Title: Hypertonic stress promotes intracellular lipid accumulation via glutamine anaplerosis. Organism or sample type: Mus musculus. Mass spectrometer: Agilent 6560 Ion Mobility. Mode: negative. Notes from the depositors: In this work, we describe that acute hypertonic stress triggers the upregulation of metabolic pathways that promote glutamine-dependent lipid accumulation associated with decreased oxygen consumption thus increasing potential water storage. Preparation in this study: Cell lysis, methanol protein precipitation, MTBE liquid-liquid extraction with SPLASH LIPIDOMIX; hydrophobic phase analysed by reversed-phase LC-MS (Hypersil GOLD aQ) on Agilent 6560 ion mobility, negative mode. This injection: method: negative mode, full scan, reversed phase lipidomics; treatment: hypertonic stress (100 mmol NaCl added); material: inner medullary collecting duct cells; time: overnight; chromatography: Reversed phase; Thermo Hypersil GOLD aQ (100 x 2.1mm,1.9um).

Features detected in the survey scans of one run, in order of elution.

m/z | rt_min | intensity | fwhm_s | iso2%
325.1849 | 22.51 | 1.7e4 | 325 | -
238.9946 | 22.51 | 8.3e3 | 19 | -
336.9989 | 22.53 | 1.3e4 | 7 | -
305.0055 | 22.53 | 1.3e4 | 40 | -
751.0416 | 22.53 | 1.2e4 | 19 | -
337.0272 | 22.53 | 1.1e4 | 7 | -
255.0052 | 22.53 | 1.1e4 | 12 | -
111.0450 | 22.53 | 9.0e3 | 96 | -
311.1689 | 22.54 | 1.4e4 | 402 | -
230.9878 | 22.54 | 1.3e4 | 30 | -
231.0041 | 22.54 | 1.2e4 | 17 | -
266.9991 | 22.54 | 1.0e4 | 18 | -
242.9903 | 22.56 | 1.6e4 | 26 | -
254.9928 | 22.56 | 1.4e4 | 20 | -
170.9873 | 22.56 | 8.7e3 | 74 | -
303.0049 | 22.58 | 1.2e4 | 23 | -
263.0099 | 22.59 | 1.0e4 | 5 | -
214.9951 | 22.59 | 9.6e3 | 45 | -
207.0049 | 22.59 | 8.1e3 | 33 | -
387.2015 | 22.64 | 8.5e3 | 55 | -
241.0082 | 22.66 | 1.3e4 | 32 | -
832.6061 | 22.69 | 9.6e3 | 6 | -
431.2279 | 22.69 | 8.7e3 | 26 | -
243.1233 | 22.71 | 9.6e3 | 84 | -
373.1860 | 22.73 | 9.7e3 | 173 | -
257.1386 | 22.76 | 8.7e3 | 85 | -
878.5134 | 22.77 | 8.9e3 | 11 | -
866.5877 | 22.79 | 8.5e3 | 9 | -
299.1495 | 22.81 | 9.5e3 | 70 | -
870.6219 | 22.82 | 1.9e4 | 16 | -
838.5582 | 22.82 | 1.0e4 | 14 | -
315.1444 | 22.82 | 8.9e3 | 32 | -
345.1552 | 22.82 | 8.1e3 | 48 | -
335.0073 | 22.82 | 8.1e3 | 16 | -
786.5285 | 22.84 | 3.0e4 | 20 | -
802.5598 | 22.84 | 2.1e4 | 25 | -
215.0922 | 22.84 | 1.5e4 | 151 | -
667.5128 | 22.84 | 1.3e4 | 25 | -
840.5742 | 22.84 | 1.0e4 | 17 | -
814.5594 | 22.86 | 2.1e4 | 18 | -
774.5493 | 22.86 | 1.1e4 | 22 | -
259.1183 | 22.89 | 1.8e4 | 32 | -
100.9334 | 22.89 | 1.1e4 | 33 | -
245.1024 | 22.91 | 8.5e3 | 31 | -
275.1134 | 22.94 | 8.0e3 | 20 | -
231.0870 | 22.96 | 2.6e4 | 21 | -
242.9920 | 22.96 | 9.0e3 | 10 | -
273.0975 | 22.99 | 8.7e3 | 26 | -
145.0503 | 23.04 | 1.5e4 | 26 | -
804.5732 | 23.06 | 1.3e4 | 34 | -
776.5443 | 23.06 | 1.2e4 | 10 | -
146.9648 | 23.24 | 1.1e4 | 32 | -
304.9132 | 23.34 | 8.8e3 | 21 | -
180.9730 | 23.47 | 2.9e4 | 31 | -
184.9498 | 23.47 | 1.1e4 | 22 | 37
136.9832 | 23.50 | 1.5e4 | 29 | -
210.9489 | 23.50 | 8.5e3 | 29 | -
206.9722 | 23.59 | 1.7e4 | 110 | -
180.9879 | 27.34 | 1.5e4 | 25 | -
244.9898 | 27.34 | 9.2e3 | 12 | -
276.9929 | 27.70 | 1.2e4 | 32 | -
421.1864 | 27.87 | 2.2e4 | 8 | -
355.0166 | 27.88 | 1.2e4 | 62 | -
201.1127 | 27.88 | 9.9e3 | 12 | -
262.9912 | 27.88 | 8.5e3 | 18 | -
244.9989 | 27.93 | 1.0e4 | 65 | -
276.9950 | 27.95 | 9.4e3 | 14 | -
230.9877 | 28.00 | 1.1e4 | 43 | -
307.0005 | 28.07 | 9.3e3 | 9 | -
401.0079 | 28.30 | 9.2e3 | 29 | -
269.0007 | 28.37 | 1.1e4 | 83 | -
387.0207 | 28.37 | 1.1e4 | 35 | -
236.9965 | 28.37 | 9.7e3 | 96 | -
231.0014 | 28.37 | 8.0e3 | 7 | -
215.1284 | 28.45 | 1.5e4 | 8 | -
326.9969 | 28.45 | 9.5e3 | 51 | -
301.0038 | 28.51 | 1.1e4 | 49 | -
262.9937 | 28.60 | 1.1e4 | 43 | -
274.9962 | 28.61 | 9.4e3 | 108 | -
387.0153 | 28.61 | 8.9e3 | 17 | -
264.9937 | 28.61 | 8.8e3 | 23 | -
355.0090 | 28.63 | 8.7e3 | 6 | -
349.0083 | 28.68 | 8.1e3 | 32 | -
280.9990 | 28.70 | 9.4e3 | 45 | -
419.0168 | 28.70 | 8.0e3 | 24 | -
262.9935 | 28.75 | 8.7e3 | 8 | -
266.9873 | 28.75 | 8.5e3 | 47 | -
298.9935 | 28.78 | 9.1e3 | 13 | -
345.0069 | 28.78 | 8.1e3 | 30 | -
399.0079 | 28.80 | 8.9e3 | 12 | -
304.9988 | 28.83 | 1.0e4 | 22 | -
387.0112 | 28.83 | 9.4e3 | 46 | -
321.0081 | 28.83 | 9.2e3 | 57 | -
483.0160 | 28.83 | 8.8e3 | 28 | -
254.9865 | 28.85 | 8.5e3 | 23 | -
336.9998 | 28.85 | 8.4e3 | 12 | -
335.0025 | 28.86 | 9.4e3 | 37 | -
345.0028 | 28.86 | 8.8e3 | 39 | -
280.9944 | 28.88 | 9.5e3 | 39 | -
264.9911 | 28.88 | 8.2e3 | 17 | -
